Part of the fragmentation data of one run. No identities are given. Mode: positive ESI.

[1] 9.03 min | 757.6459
647.459	100
699.489	23
699.598	15
757.656	11
601.518	6
596.596	5
579.535	4
441.294	3

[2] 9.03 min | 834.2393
647.457	100
810.600	83
184.074	33
699.494	21
834.239	17
757.645	15
699.594	14
757.548	9
601.519	6
596.607	4
579.540	4
810.770	3
647.559	3
751.510	3

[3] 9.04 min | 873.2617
834.598	100
647.457	43
810.597	42
184.074	18
834.232	10
699.492	8
699.595	7
757.647	7
873.266	7
834.270	4
757.547	4
834.513	4

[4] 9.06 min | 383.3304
383.333	100
301.143	80
130.159	25
371.187	5
371.261	5
371.236	5
371.310	4
371.205	4
365.335	3

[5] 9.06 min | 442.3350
383.332	100
301.141	61
425.306	14
371.323	4
175.133	4
383.228	4
327.282	3
383.209	3
59.052	3

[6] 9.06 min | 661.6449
383.333	100
626.615	62
301.141	61
425.316	20
442.320	9
383.144	8
371.263	8
371.205	7
661.635	6
383.214	5
626.576	5
346.353	5
442.338	4
360.352	4
442.356	4
371.160	4
175.134	4
135.116	3
383.165	3
383.255	3
169.095	3
442.290	3

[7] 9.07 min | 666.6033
666.605	100
626.616	64
383.329	48
301.141	32
425.308	10
442.339	9
661.555	8
661.664	7
346.332	6
661.640	5
649.628	5
360.350	5
661.601	4
661.515	4
551.497	4
661.421	4
648.665	3
383.236	3
371.202	2
631.617	2
649.546	2

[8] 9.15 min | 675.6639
640.627	100
360.352	67
642.474	50
642.086	32
642.667	32
641.691	31
642.301	26
642.882	26
675.664	10
638.591	10
658.638	8
281.285	6
642.122	5
641.909	4

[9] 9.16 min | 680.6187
680.620	100
678.454	5
640.630	3
663.454	3
360.354	2
645.643	1
607.387	1
551.328	1

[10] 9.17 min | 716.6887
716.692	100
696.595	61
59.064	30
680.618	10

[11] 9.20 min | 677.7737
642.633	100
361.356	33
362.359	25
360.352	20
640.624	14
641.632	13
644.293	9
660.645	7
644.095	5
644.677	4

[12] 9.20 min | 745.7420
642.634	100
361.356	17
362.358	13
360.353	9
745.734	7
88.113	6
640.624	3
641.630	3

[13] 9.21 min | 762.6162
762.608	100
680.620	96
642.635	46
184.073	17
745.733	11
702.601	6

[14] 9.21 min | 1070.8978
680.620	100
413.266	67
1070.896	62
762.606	31
642.635	5

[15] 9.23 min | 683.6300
683.631	100
643.639	59
638.615	18
673.650	3
358.342	2

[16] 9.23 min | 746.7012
683.630	100
643.634	34
746.709	11
703.691	7
638.616	7
703.601	6
88.114	5

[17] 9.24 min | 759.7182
683.625	100
643.641	27
703.687	9
759.724	9
638.611	8
640.627	8
746.604	6
746.715	6
102.093	4
680.631	4
746.687	4
703.604	4
746.751	3

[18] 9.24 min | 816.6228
756.605	100
683.628	62
696.584	21
643.635	17
759.591	14
355.253	7
640.627	7
759.732	7
746.717	5
703.697	5
757.614	4
638.611	4
680.622	3
746.679	3

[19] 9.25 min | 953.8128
640.627	100
756.606	74
279.160	47
675.666	44
953.808	25
683.631	19
696.585	19
816.640	13
205.087	12
360.355	8
149.024	7
643.637	6
759.598	5
355.253	5
816.555	4
757.615	4

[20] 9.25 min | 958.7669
680.620	100
958.772	43
640.629	34
301.142	32
675.662	11
756.606	8
279.159	7
953.804	6

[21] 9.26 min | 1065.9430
680.621	100
958.765	37
301.142	23
391.284	18
640.624	18
675.661	6
1065.943	4

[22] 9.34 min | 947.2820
680.616	100
947.280	87
716.693	33
716.455	7
716.547	6
59.064	5
716.597	3

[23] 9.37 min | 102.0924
60.048	100
60.084	44
58.069	12
74.099	8
57.074	4

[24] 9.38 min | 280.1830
149.024	100
150.027	98
206.090	19
205.086	6
121.029	5
122.032	4

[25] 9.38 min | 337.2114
59.064	100
150.027	66
149.024	66
337.214	10
280.164	8
206.088	6
121.028	4
122.033	3

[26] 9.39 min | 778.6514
579.536	100
694.638	21
694.536	17
743.620	16
761.631	6
491.338	5

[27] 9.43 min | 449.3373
149.024	100
59.064	27
391.285	20
449.336	10
167.035	6
279.158	4

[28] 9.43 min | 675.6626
640.627	100
301.142	74
360.353	15
675.663	15
579.290	8
579.536	5
391.285	4
449.338	4

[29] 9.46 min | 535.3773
535.378	100
197.081	72
197.130	32
229.197	11
197.175	10
155.089	10
197.161	10
339.215	9
155.074	8
173.991	8
507.380	7
257.147	7
133.101	6
187.143	6
169.083	6
517.534	6
123.121	6
475.292	6
457.126	6
151.070	5
149.976	5
182.054	5

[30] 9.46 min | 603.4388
603.440	100
535.375	82
197.081	64
265.254	21
535.536	11
135.119	11
247.245	7
149.132	6
535.214	6
535.303	6
535.438	6
601.602	5
517.546	5
339.235	4
535.559	4
535.591	4
121.103	4

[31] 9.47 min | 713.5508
603.531	100
625.517	74
713.551	21
339.290	9
603.439	9
625.639	8
197.080	6
496.443	5
625.603	4

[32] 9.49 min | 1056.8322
1056.831	100
1028.803	48
833.580	15
184.073	8
603.530	2
625.519	2

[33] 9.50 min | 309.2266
309.228	100
59.052	92
127.087	61
117.089	28
277.217	27
226.122	25
226.163	25
59.063	25
175.130	22
88.112	22
151.098	20
208.102	19
128.957	19
196.144	18
233.173	18
226.996	16
227.006	15
292.181	11
267.149	11
57.040	10
225.006	10
147.031	8

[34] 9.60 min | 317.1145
317.118	100
292.987	57
88.111	29
232.971	19
128.957	17
59.062	12
256.961	10
215.133	9
102.094	8
274.976	6
132.134	5
55.056	5

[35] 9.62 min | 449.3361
59.064	100
413.267	86
449.339	43
301.144	3

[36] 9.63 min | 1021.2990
680.621	100
1021.293	33
663.453	17
607.390	6
449.338	5
413.268	5
551.326	4
495.266	4
680.483	4

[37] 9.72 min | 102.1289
102.128	100
60.048	50
60.084	15
58.068	7
74.098	4
57.073	2

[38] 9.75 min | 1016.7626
966.752	100
579.534	73
1016.773	40
621.488	19
694.538	14
695.502	6
623.498	6
671.503	5
301.141	4
966.868	3

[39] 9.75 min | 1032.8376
1032.838	100
1016.775	37
966.760	31
579.535	23
184.073	8
621.488	5
671.502	5
694.534	4
695.504	4
1016.892	2
1016.937	1
955.569	1
623.509	1
966.918	1

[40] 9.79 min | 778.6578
778.659	100
743.619	90
740.678	36
761.632	30
491.340	30
271.049	14
740.541	11
380.279	10
523.473	9
467.409	8
479.302	8
495.440	8
507.336	7
255.053	7
731.589	6
239.058	6
439.379	6
366.263	5
579.537	3
637.555	3
243.018	3
289.059	3

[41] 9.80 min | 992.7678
992.762	100
743.623	63
778.662	57
491.341	20
761.633	19
647.503	12
740.678	9
778.578	8
271.049	6
507.335	6
731.587	4
479.307	4
671.499	4
778.789	3
255.054	3
740.527	3
760.645	3
289.059	3
579.546	2
239.059	2
637.553	2
778.755	2

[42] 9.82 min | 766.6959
766.699	100
521.456	16
651.534	15
495.439	14
748.755	12
493.423	10
467.409	9
549.487	9
523.470	8
749.513	7
625.509	7
581.544	5
551.502	3
577.521	3
749.738	2
509.454	2
311.237	2
699.690	2
465.394	2
681.645	2
749.682	1
507.437	1

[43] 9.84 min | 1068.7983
1068.798	100
413.266	26
803.543	13
723.534	13
695.500	4
803.713	2
743.458	1
1051.786	1
803.778	1
385.272	1
766.690	1

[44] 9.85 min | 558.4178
558.420	100
541.393	30
175.134	8
59.054	6
523.462	5
541.417	3
233.169	3
283.263	3
233.191	2
201.173	2
523.489	2
173.114	2
372.225	1
117.088	1
357.156	1
59.049	1
541.507	1

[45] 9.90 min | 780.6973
780.700	100
509.457	23
535.472	14
521.459	13
745.621	12
507.443	9
523.475	7
537.491	6
549.490	5
495.442	4
763.633	4
493.341	3
481.428	3
563.500	2
389.302	2
492.334	2
744.468	2
493.430	1
299.261	1
745.761	1
727.711	1
733.600	1

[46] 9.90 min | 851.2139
780.702	100
851.221	70
509.458	23
535.472	16
547.763	13
780.560	12
745.625	12
546.759	11
507.442	11
521.457	11
548.772	10
610.872	10
611.876	7
537.487	6
523.473	6
549.481	5
780.597	4
549.776	4

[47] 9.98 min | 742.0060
742.007	100
577.850	24
659.929	11
627.536	3
576.849	1
725.502	1
739.658	1

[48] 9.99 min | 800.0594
742.007	100
577.851	23
800.062	16
659.931	12
742.557	3

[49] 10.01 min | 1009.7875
994.781	100
649.517	20
1009.800	12
742.007	4
695.506	3

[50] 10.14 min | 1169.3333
1001.748	100
1128.318	77
1169.342	50
925.730	24
825.694	13
891.253	11
1128.870	10
429.090	6
1128.709	6
355.073	5
782.732	3

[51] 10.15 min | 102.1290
102.129	100
60.048	53
60.084	16
58.068	7
74.098	5
57.074	2

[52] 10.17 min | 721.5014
383.329	100
301.142	67
380.281	15
59.063	6
580.547	4
383.223	3

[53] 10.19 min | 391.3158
149.024	100
167.035	17
279.160	9
71.088	3

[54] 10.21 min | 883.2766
872.772	100
575.502	24
599.503	21
883.279	13
855.745	10
808.741	8
577.519	7
573.490	7
601.521	4

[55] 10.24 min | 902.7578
877.725	100
597.861	69
598.867	61
614.892	33
613.889	32
834.754	18
834.602	18
646.490	13
899.850	10
574.483	6
645.485	6
563.505	4

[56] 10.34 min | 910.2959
898.787	100
910.302	84
577.519	26
625.516	15
606.846	13
607.851	12
605.835	11
608.856	10
609.865	9
881.758	8
610.872	6
599.504	6
551.504	5
611.878	5
565.518	4

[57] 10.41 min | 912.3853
608.860	100
609.866	92
607.853	83
900.801	82
610.872	66
611.877	47
601.519	35
612.884	31
874.786	31
603.534	17
613.888	16
577.515	13
627.535	8
883.773	8
606.847	8
909.393	4
575.505	4
599.507	4

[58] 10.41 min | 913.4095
609.865	100
608.859	93
610.871	84
611.878	57
612.884	35
607.854	24
613.890	15

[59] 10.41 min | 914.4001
610.871	100
609.864	95
611.876	77
612.883	44
608.860	22
613.890	19
911.403	3

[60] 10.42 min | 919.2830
614.892	100
613.888	78
615.900	19
612.885	18
914.327	10
611.881	8
610.873	8
609.867	7
916.420	4

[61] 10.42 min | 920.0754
614.894	100
615.896	61
613.891	45
612.886	4
616.900	4

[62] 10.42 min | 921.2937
921.296	100
615.897	22
614.894	16
616.901	9
613.891	6
918.358	2
632.853	1
633.857	1
612.884	1

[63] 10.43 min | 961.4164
921.295	100
957.366	86
957.779	5
615.903	5
616.902	4
59.063	4
613.889	3
614.892	3

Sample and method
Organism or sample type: Mus musculus
Genotype: ABCA1/ABCG1 double knockout, macrophage specific (LysM Cre)
Time: 1 year old
Material: retinal tissue
Method: QTOF positive mode
Sex: female
Dataset: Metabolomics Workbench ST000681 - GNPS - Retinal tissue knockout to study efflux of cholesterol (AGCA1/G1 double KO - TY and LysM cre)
